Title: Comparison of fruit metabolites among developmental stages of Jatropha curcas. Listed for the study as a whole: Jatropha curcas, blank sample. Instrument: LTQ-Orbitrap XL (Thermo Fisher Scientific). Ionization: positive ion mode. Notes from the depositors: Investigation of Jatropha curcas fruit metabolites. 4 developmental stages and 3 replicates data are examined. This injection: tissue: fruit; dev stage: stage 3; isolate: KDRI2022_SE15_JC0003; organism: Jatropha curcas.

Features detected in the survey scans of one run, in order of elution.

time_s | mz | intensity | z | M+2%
220 | 145.050 | 1.3e5 | - | -
224 | 151.096 | 5.7e4 | - | -
224 | 107.070 | 4.5e4 | - | -
226 | 175.036 | 3.9e4 | - | -
230 | 199.133 | 4.9e4 | - | -
232 | 102.013 | 1.7e5 | - | -
232 | 195.063 | 9.6e4 | - | -
232 | 163.060 | 4.7e4 | - | -
234 | 130.008 | 4.0e5 | - | -
236 | 208.191 | 5.8e4 | - | -
244 | 176.032 | 1.8e5 | - | -
246 | 131.052 | 8.3e4 | - | -
250 | 137.132 | 4.0e4 | - | -
250 | 235.188 | 4.0e4 | - | -
254 | 223.058 | 1.0e5 | - | -
254 | 415.699 | 3.9e4 | - | -
256 | 269.247 | 6.4e4 | - | -
256 | 437.345 | 4.4e4 | - | -
258 | 134.987 | 3.8e5 | - | -
258 | 269.081 | 5.5e4 | - | -
258 | 279.159 | 4.1e4 | - | -
259 | 204.027 | 2.2e5 | 1 | -
259 | 176.032 | 1.9e5 | - | -
259 | 195.063 | 8.8e4 | - | -
259 | 235.186 | 6.9e4 | - | -
259 | 119.107 | 6.8e4 | - | -
259 | 236.089 | 5.0e4 | - | -
261 | 181.011 | 6.0e4 | - | -
263 | 122.126 | 1.6e5 | - | -
263 | 255.232 | 1.2e5 | - | -
265 | 266.123 | 4.9e4 | - | -
267 | 553.595 | 5.8e4 | - | -
269 | 171.149 | 4.4e5 | - | -
269 | 241.216 | 3.9e4 | - | -
271 | 235.186 | 6.4e4 | - | -
271 | 235.175 | 6.0e4 | - | -
271 | 179.064 | 4.4e4 | - | -
271 | 155.107 | 4.1e4 | - | -
273 | 551.853 | 1.1e5 | - | -
273 | 328.321 | 9.5e4 | 1 | -
